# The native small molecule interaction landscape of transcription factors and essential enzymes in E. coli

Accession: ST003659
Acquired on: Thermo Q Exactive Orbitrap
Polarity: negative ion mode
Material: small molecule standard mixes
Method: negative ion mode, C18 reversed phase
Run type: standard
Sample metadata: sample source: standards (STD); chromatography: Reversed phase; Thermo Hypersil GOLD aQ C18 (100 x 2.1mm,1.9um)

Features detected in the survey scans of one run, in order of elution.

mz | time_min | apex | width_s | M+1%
438.849 | 2.16 | 8.7e4 | 34 | -
223.097 | 2.20 | 1.1e5 | 9 | 14
159.065 | 2.36 | 1.4e7 | 5 | 8
289.024 | 2.36 | 4.8e6 | 9 | 10
403.091 | 2.36 | 4.5e6 | 5 | 17
517.159 | 2.36 | 3.4e6 | 4 | 23
393.063 | 2.36 | 9.1e5 | 5 | 15
387.114 | 2.36 | 7.5e5 | 5 | 27
343.070 | 2.36 | 7.3e5 | 5 | 14
341.121 | 2.36 | 7.2e5 | 5 | 15
273.046 | 2.36 | 6.9e5 | 7 | 15
501.182 | 2.36 | 5.5e5 | 4 | 34
277.965 | 2.36 | 5.3e5 | 6 | 10
227.053 | 2.36 | 3.6e5 | 7 | 9
875.253 | 2.36 | 3.0e5 | 4 | 42
284.938 | 2.36 | 2.8e5 | 5 | -
761.185 | 2.36 | 2.5e5 | 4 | 39
647.117 | 2.36 | 2.4e5 | 6 | 31
453.074 | 2.36 | 2.4e5 | 5 | 12
402.061 | 2.36 | 2.3e5 | 4 | -
419.064 | 2.36 | 2.2e5 | 5 | 17
469.046 | 2.36 | 1.8e5 | 5 | 21
437.096 | 2.36 | 1.7e5 | 5 | 34
258.991 | 2.36 | 1.7e5 | 5 | -
286.935 | 2.36 | 1.6e5 | 5 | -
327.108 | 2.36 | 1.6e5 | 12 | 15
699.215 | 2.36 | 1.5e5 | 4 | -
304.996 | 2.36 | 1.5e5 | 7 | 9
325.093 | 2.36 | 1.3e5 | 15 | 18
471.079 | 2.36 | 1.3e5 | 7 | 19
377.084 | 2.36 | 1.2e5 | 5 | 24
701.164 | 2.36 | 1.2e5 | 5 | -
751.156 | 2.36 | 1.2e5 | 4 | -
585.147 | 2.36 | 1.1e5 | 5 | 26
255.054 | 2.36 | 1.1e5 | 5 | -
287.994 | 2.36 | 1.0e5 | 6 | -
293.017 | 2.36 | 9.6e4 | 9 | -
525.125 | 2.36 | 9.4e4 | 4 | -
533.131 | 2.36 | 9.3e4 | 4 | -
535.132 | 2.36 | 8.7e4 | 4 | -
